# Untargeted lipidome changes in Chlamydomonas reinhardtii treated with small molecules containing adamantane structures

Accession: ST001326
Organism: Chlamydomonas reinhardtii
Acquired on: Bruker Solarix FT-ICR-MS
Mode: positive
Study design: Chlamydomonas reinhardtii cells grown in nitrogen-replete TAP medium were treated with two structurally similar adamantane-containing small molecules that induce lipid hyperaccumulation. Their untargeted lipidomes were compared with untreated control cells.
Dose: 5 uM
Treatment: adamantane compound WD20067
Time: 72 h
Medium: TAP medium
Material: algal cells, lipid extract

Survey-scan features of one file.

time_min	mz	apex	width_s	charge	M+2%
26.65	734.659	3.3e7	19	-	-
26.67	756.542	9.8e6	47	-	-
26.68	866.689	1.3e7	23	1	-
26.68	735.665	1.3e7	18	-	-
26.69	1467.682	1.5e7	35	-	-
26.69	840.677	1.0e7	15	-	-
26.74	792.589	3.4e7	9	1	-
26.74	183.648	2.1e7	9	-	-
26.74	734.286	1.7e7	28	1	-
26.74	183.665	1.6e7	3	-	-
26.74	183.900	1.0e7	24	-	-
26.79	735.527	2.3e8	23	-	-
26.79	367.783	4.1e7	7	-	-
26.79	766.602	2.9e7	10	1	-
26.79	367.768	2.0e7	11	-	-
26.79	367.816	1.6e7	10	-	-
26.80	735.394	3.6e7	13	-	-
26.80	734.694	1.8e7	13	-	-
26.80	245.190	1.2e7	29	-	-
26.80	734.724	1.0e7	17	-	-
26.81	767.626	1.0e7	10	-	-
26.83	367.250	1.3e7	33	-	-
26.83	245.182	1.0e7	22	-	-
26.84	734.390	6.4e7	15	-	-
26.84	244.860	1.4e7	17	-	-
26.84	868.670	1.3e7	9	-	-
26.84	367.833	1.0e7	16	-	-
26.85	734.522	4.5e8	35	-	-
26.85	367.282	7.9e7	13	-	-
26.85	367.314	3.6e7	19	-	-
26.85	244.866	2.3e7	9	-	-
26.85	244.881	1.9e7	15	3	-
26.86	766.575	1.3e7	21	-	-
26.87	735.590	1.6e8	37	-	-
26.87	735.640	2.9e7	7	-	-
26.87	735.319	9.7e6	10	2	-
26.88	737.535	1.1e7	23	1	-
26.90	734.444	5.2e7	7	-	-
26.90	183.659	2.3e7	7	-	-
26.90	183.663	1.1e7	3	-	-
26.91	736.530	5.9e7	15	-	-
26.94	894.705	1.4e7	20	1	-
26.94	367.794	1.2e7	3	-	-
26.95	868.691	2.6e7	17	1	-
26.96	760.569	6.9e7	17	-	-
26.97	760.535	8.3e7	14	-	-
26.97	183.661	1.2e7	9	-	-
26.99	244.879	4.4e7	3	-	-
26.99	367.328	2.6e7	4	-	-
26.99	183.643	1.3e7	13	-	-
26.99	735.342	9.4e6	5	-	-
27.00	761.538	3.5e7	29	1	-
27.00	792.565	2.3e7	26	-	-
27.00	183.656	1.7e7	8	-	-
27.01	734.362	3.8e7	3	-	-
27.01	760.596	2.9e7	10	1	13
27.03	734.586	3.0e8	46	-	-
27.03	244.877	3.0e7	8	-	-
27.03	183.646	2.8e7	7	-	-
27.03	244.855	2.5e7	44	-	-
27.03	183.652	2.0e7	7	-	-
27.03	244.847	2.0e7	11	-	-
27.03	183.643	1.3e7	5	-	-
27.03	894.650	1.2e7	15	1	-
27.04	244.871	7.4e7	5	-	-
27.04	842.676	3.0e7	15	1	-
27.04	868.641	2.2e7	14	1	-
27.04	367.247	1.3e7	10	-	-
27.04	793.568	1.1e7	20	-	-
27.05	842.629	3.1e7	11	1	-
27.06	734.326	1.3e7	5	-	-
27.07	870.704	1.7e7	12	-	-
27.07	842.565	1.1e7	12	1	-
27.08	761.482	1.0e7	31	-	-
27.09	736.587	2.2e7	25	1	-
27.10	734.553	4.3e8	11	-	-
27.10	367.789	1.3e7	13	-	-
27.11	760.480	1.9e7	31	-	-
27.13	244.868	1.7e7	7	-	-
27.13	868.707	1.1e7	5	-	-
27.18	734.623	2.6e7	3	-	-
27.18	244.863	1.4e7	5	-	-
27.18	734.391	1.2e7	5	-	-
27.21	734.579	1.1e8	19	-	-
27.21	844.699	1.4e7	15	1	-
27.22	896.741	1.6e7	24	1	-
27.24	844.639	1.0e7	24	1	-
27.31	870.649	3.6e7	19	1	-
27.31	870.724	3.6e7	18	1	-
27.31	870.585	1.9e7	19	1	-
27.31	435.337	1.2e7	18	2	-
27.32	896.658	1.4e7	27	1	-
27.48	898.672	1.1e7	23	-	-
27.49	735.541	2.5e7	9	-	-
27.54	898.757	1.3e7	21	1	-
27.57	846.654	1.5e7	17	-	-
27.58	760.567	1.2e7	10	-	-
27.59	846.721	1.8e7	11	1	-
27.61	872.745	6.0e7	19	1	-
27.61	872.600	3.0e7	20	1	-
27.61	436.345	1.8e7	19	2	-
27.62	872.665	6.0e7	19	1	-
27.62	872.544	1.2e7	28	1	-
27.62	436.362	1.1e7	17	2	-
27.65	782.681	1.9e8	16	1	-
27.65	1637.388	1.3e7	16	1	78
27.66	734.520	2.2e7	31	1	-
27.69	784.646	2.3e7	15	-	-
27.70	782.587	6.8e7	20	1	16
27.70	391.330	5.3e7	15	2	-
27.70	782.540	3.0e7	13	-	-
27.71	1547.334	8.1e7	11	1	60
27.71	850.753	1.4e7	19	1	-
27.72	784.688	4.7e7	10	1	-
27.73	782.709	9.6e7	15	1	-
27.73	1547.225	2.1e7	11	1	61
27.73	783.539	1.8e7	11	-	-
27.73	1546.876	1.7e7	12	1	62
27.75	782.640	1.7e8	12	1	-
27.75	391.344	3.1e7	12	2	-
27.78	391.352	2.2e7	15	-	-
27.87	874.679	2.8e7	26	1	-
27.87	874.614	1.5e7	14	1	-
27.87	437.352	9.6e6	13	2	-
27.88	874.757	3.3e7	10	1	28
27.89	848.672	2.0e7	13	1	-
27.89	748.571	9.7e6	27	-	-
27.90	848.609	1.0e7	13	1	-
27.91	848.734	2.0e7	16	1	-
27.96	710.581	4.0e7	27	1	11
27.96	710.556	3.5e7	8	1	-
27.96	874.739	2.2e7	6	-	-
28.00	710.480	2.1e7	26	1	12
28.00	381.281	1.8e7	88	2	-
28.00	355.270	1.5e7	24	2	-
28.01	762.494	2.5e7	155	1	14
28.03	368.313	4.6e7	5	-	-
28.03	368.325	2.0e7	4	-	-
28.03	736.688	1.4e7	3	-	-
28.08	710.528	7.7e7	25	1	11
28.08	711.557	2.0e7	20	1	-
28.08	381.296	1.5e7	49	2	-
28.08	355.282	1.2e7	23	2	-
28.09	710.432	2.0e7	26	1	11
28.10	763.616	1.5e7	11	-	-
28.11	736.598	2.9e8	9	-	-
28.11	762.549	9.8e7	49	1	11
28.11	184.146	1.3e7	9	-	-
28.12	245.537	8.4e7	7	-	-
28.12	184.156	2.2e7	8	-	-
28.12	368.333	2.0e7	16	-	-
28.12	245.519	2.0e7	49	-	-
28.13	245.544	7.2e7	9	-	-
28.13	184.150	2.7e7	10	-	-
28.13	245.525	2.5e7	51	-	-
28.13	184.153	1.8e7	5	-	-
28.14	1446.133	1.2e7	29	1	48
28.14	184.163	1.2e7	7	-	-
28.16	710.554	4.3e7	19	-	-
28.17	736.457	4.8e7	19	-	-
28.19	762.440	2.5e7	41	1	12
28.19	184.150	2.3e7	9	-	-
28.20	762.584	7.5e7	65	1	14
28.21	876.704	2.0e7	17	1	-
28.22	245.552	4.2e7	12	-	-
28.22	738.576	4.2e7	70	-	-
28.22	876.746	2.8e7	15	1	-
28.23	794.620	2.3e7	63	-	-
28.23	850.695	2.2e7	17	1	17
28.23	736.645	2.1e7	9	-	-
28.23	368.813	1.5e7	25	-	-
28.24	184.154	1.8e7	10	-	-
28.26	1472.143	3.9e7	35	-	-
28.26	850.733	3.1e7	15	1	20
28.27	737.542	3.1e8	42	-	-
28.27	368.322	1.1e8	24	-	-
28.27	245.545	1.1e8	19	-	-
28.27	737.440	6.3e7	38	-	-
28.27	184.158	2.8e7	9	-	-
28.27	1474.151	1.9e7	36	1	11
28.27	184.161	1.8e7	14	-	-
28.27	1498.150	1.1e7	35	-	-
28.27	795.623	1.0e7	70	-	-
28.27	245.871	9.8e6	29	-	-
28.27	736.309	9.4e6	23	-	-
28.28	736.550	2.9e9	23	-	-
28.30	368.307	1.5e8	23	-	-
28.30	1473.148	3.5e7	36	-	-
28.30	739.547	1.1e7	51	-	-
28.31	184.160	1.8e7	22	-	-
28.33	736.526	1.8e8	4	-	-
28.33	738.544	5.5e7	52	-	-
28.33	368.791	4.7e7	43	-	-
28.33	245.551	4.2e7	12	-	-
28.33	245.864	1.6e7	37	-	-
28.33	738.442	1.5e7	42	-	-
28.34	736.513	7.8e7	11	-	-
28.34	184.165	1.3e7	23	-	-
28.36	368.291	3.2e8	37	1	-
28.36	245.538	9.7e7	20	-	-
28.36	184.158	2.8e7	9	-	-
28.37	736.609	3.1e8	15	-	-
28.37	736.436	2.2e8	38	-	-
28.37	736.493	1.9e8	23	-	-
28.37	368.277	1.2e8	64	-	-
28.37	245.531	4.6e7	37	-	-
28.37	184.154	1.9e7	8	-	-
28.37	737.639	1.6e7	14	-	-
28.39	737.668	9.5e6	23	-	-
28.41	184.150	2.8e7	25	-	-
28.41	184.146	1.3e7	27	-	-
28.42	736.661	3.3e7	21	-	-
28.42	762.612	3.2e7	45	-	-
28.46	1032.770	3.4e7	13	1	-
28.47	737.568	1.5e8	8	-	-
28.48	794.578	1.7e7	66	-	-
28.48	1032.671	1.5e7	13	1	29
28.49	1006.865	5.5e7	12	1	28
28.49	1032.878	4.7e7	12	1	32
28.49	763.615	1.6e7	23	1	-
28.50	368.778	4.6e7	79	-	-
28.50	1006.761	3.9e7	13	1	25
28.50	1006.668	1.7e7	14	1	27
28.50	503.394	9.7e6	12	2	-
28.50	1006.576	9.5e6	13	1	24
28.52	736.703	1.2e7	22	-	-
28.53	737.600	8.3e7	59	1	5
28.57	736.683	1.5e7	7	-	-
28.57	795.581	9.4e6	67	1	-
28.59	369.279	1.0e7	81	-	-
28.61	245.541	4.4e7	18	-	-
28.62	368.324	2.5e7	11	-	-
28.62	184.155	2.0e7	20	-	-
28.63	368.257	1.4e7	18	-	-
28.67	737.491	5.8e7	95	-	-
28.71	738.493	1.5e7	98	-	-
28.73	736.569	5.8e8	21	-	-
28.73	245.550	2.1e7	8	-	-
28.73	368.334	1.5e7	19	-	-
28.74	368.796	1.5e7	20	-	-
28.79	736.489	1.1e8	59	-	-
28.82	737.573	9.9e7	41	-	-
28.89	736.637	3.9e7	19	-	-
28.89	736.406	2.1e7	17	-	-
28.89	184.148	9.4e6	19	-	-
28.90	368.295	4.2e7	30	-	-
28.97	245.534	1.5e7	5	-	-
28.99	368.317	1.4e7	27	-	-
29.05	736.409	1.2e7	25	-	-
29.12	738.603	1.1e7	9	-	-
29.13	736.645	1.8e7	7	-	-
29.25	737.598	3.7e7	5	-	-
29.32	737.564	6.1e7	3	-	-
29.40	738.581	1.6e7	39	1	-
29.43	763.602	1.2e7	11	-	-
29.48	737.555	5.8e7	35	1	6
29.53	763.573	1.9e7	63	1	-
29.65	762.569	3.5e7	72	-	-
29.91	737.574	3.2e7	9	-	-
30.37	737.572	1.8e7	47	-	-
30.38	763.587	9.7e6	47	-	-
30.58	763.571	9.6e6	13	-	-
30.65	762.583	1.7e7	9	-	-
33.18	788.849	1.7e7	2	-	-
33.59	764.599	1.5e7	18	-	-
33.76	764.585	1.7e7	15	1	-
33.84	738.583	4.9e7	5	-	-
33.89	764.584	1.7e7	29	-	-
34.01	764.509	1.0e7	164	-	-
34.21	739.588	2.9e7	97	-	-
34.22	738.568	6.0e7	27	-	-
34.31	738.502	3.6e7	133	1	-
34.31	369.283	2.0e7	135	2	-
34.53	738.568	5.9e7	27	-	-
34.72	764.585	1.7e7	30	-	-
34.83	738.582	5.0e7	67	-	-
34.88	764.598	1.4e7	13	-	-
34.95	738.568	4.9e7	9	-	-
35.04	764.585	1.3e7	12	-	-
